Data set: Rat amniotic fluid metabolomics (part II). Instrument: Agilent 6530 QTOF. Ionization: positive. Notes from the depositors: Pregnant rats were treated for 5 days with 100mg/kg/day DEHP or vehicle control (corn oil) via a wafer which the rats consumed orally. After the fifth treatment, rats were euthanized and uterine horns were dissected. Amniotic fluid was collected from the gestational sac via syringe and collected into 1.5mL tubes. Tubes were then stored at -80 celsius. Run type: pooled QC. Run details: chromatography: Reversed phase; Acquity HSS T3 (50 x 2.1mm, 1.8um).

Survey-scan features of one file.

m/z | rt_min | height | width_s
561.397 | 22.10 | 6.0e4 | 5
683.359 | 22.10 | 4.3e4 | 3
444.739 | 22.10 | 4.0e4 | 3
353.173 | 22.11 | 2.8e5 | 4
502.295 | 22.11 | 1.1e5 | 3
526.295 | 22.11 | 4.7e4 | 3
527.311 | 22.12 | 1.0e5 | 4
786.978 | 22.12 | 3.5e4 | 3
991.672 | 22.13 | 2.6e5 | 3
774.976 | 22.13 | 4.0e4 | 3
496.340 | 22.13 | 2.0e6 | 3
515.312 | 22.13 | 1.7e5 | 3
762.976 | 22.13 | 6.4e4 | 3
518.322 | 22.14 | 5.2e5 | 4
267.648 | 22.14 | 3.8e5 | 3
508.338 | 22.15 | 3.6e4 | 4
546.356 | 22.18 | 7.1e4 | 3
448.730 | 22.18 | 3.3e4 | 3
715.339 | 22.18 | 3.2e4 | 3
747.320 | 22.18 | 1.2e6 | 3
385.155 | 22.18 | 1.1e6 | 4
251.047 | 22.18 | 5.6e5 | 3
186.027 | 22.18 | 1.2e5 | 3
165.514 | 22.18 | 1.0e5 | 3
447.125 | 22.18 | 6.9e4 | 3
270.021 | 22.18 | 4.7e4 | 3
363.174 | 22.18 | 3.7e4 | 3
408.231 | 22.19 | 5.3e4 | 4
436.262 | 22.19 | 3.3e4 | 4
125.986 | 22.20 | 2.7e5 | 6
84.960 | 22.20 | 9.4e4 | 6
143.959 | 22.20 | 3.5e4 | 7
321.241 | 22.21 | 4.4e5 | 2
683.407 | 22.21 | 2.0e5 | 2
337.207 | 22.21 | 6.4e4 | 2
281.247 | 22.21 | 5.3e4 | 2
299.258 | 22.21 | 4.4e4 | 2
357.240 | 22.21 | 4.1e4 | 4
184.985 | 22.21 | 3.4e4 | 7
381.241 | 22.21 | 3.3e4 | 3
416.772 | 22.22 | 6.7e4 | 2
518.323 | 22.23 | 7.5e5 | 8
267.648 | 22.23 | 4.3e5 | 2
515.313 | 22.23 | 3.8e5 | 3
570.356 | 22.23 | 3.8e4 | 2
762.979 | 22.23 | 1.7e5 | 5
524.303 | 22.23 | 4.5e4 | 6
496.342 | 22.25 | 4.2e6 | 5
991.676 | 22.25 | 3.4e6 | 4
787.985 | 22.29 | 3.9e4 | 3
267.648 | 22.30 | 3.8e5 | 4
546.356 | 22.30 | 2.9e5 | 3
540.320 | 22.30 | 7.7e4 | 3
568.338 | 22.31 | 9.5e4 | 3
292.655 | 22.31 | 6.3e4 | 3
317.248 | 22.32 | 5.8e4 | 3
357.241 | 22.33 | 2.2e5 | 3
385.292 | 22.33 | 3.2e4 | 3
125.986 | 22.33 | 2.7e5 | 4
84.960 | 22.33 | 9.1e4 | 5
570.353 | 22.33 | 4.4e4 | 3
592.338 | 22.33 | 3.3e4 | 3
349.215 | 22.34 | 4.6e4 | 2
143.959 | 22.34 | 4.5e4 | 5
184.986 | 22.34 | 4.2e4 | 5
429.315 | 22.34 | 3.5e4 | 3
528.321 | 22.35 | 6.3e4 | 3
281.157 | 22.37 | 1.2e5 | 6
289.642 | 22.37 | 5.1e4 | 6
522.357 | 22.38 | 2.5e6 | 4
541.329 | 22.38 | 3.4e5 | 4
802.002 | 22.38 | 1.4e5 | 3
550.315 | 22.38 | 4.6e4 | 4
544.338 | 22.38 | 6.9e5 | 6
280.656 | 22.39 | 4.5e5 | 6
480.311 | 22.39 | 8.2e4 | 3
520.310 | 22.39 | 3.8e4 | 3
535.330 | 22.42 | 3.3e4 | 4
520.323 | 22.43 | 4.3e4 | 3
480.345 | 22.44 | 3.3e5 | 3
502.327 | 22.44 | 1.7e5 | 3
308.190 | 22.44 | 1.0e5 | 3
259.650 | 22.44 | 9.0e4 | 3
367.190 | 22.44 | 7.5e4 | 3
267.163 | 22.44 | 6.6e4 | 3
507.362 | 22.44 | 3.6e4 | 9
438.298 | 22.46 | 7.1e4 | 3
572.370 | 22.46 | 5.3e4 | 3
594.351 | 22.46 | 4.0e4 | 3
274.655 | 22.47 | 8.0e4 | 3
197.119 | 22.47 | 3.5e4 | 2
510.356 | 22.48 | 2.9e5 | 3
532.339 | 22.48 | 2.2e5 | 3
377.267 | 22.48 | 2.0e5 | 3
413.766 | 22.48 | 3.3e4 | 3
303.232 | 22.49 | 4.0e4 | 3
482.361 | 22.50 | 4.6e5 | 3
504.343 | 22.50 | 2.5e5 | 3
659.287 | 22.50 | 1.6e5 | 3
317.180 | 22.50 | 1.5e5 | 4
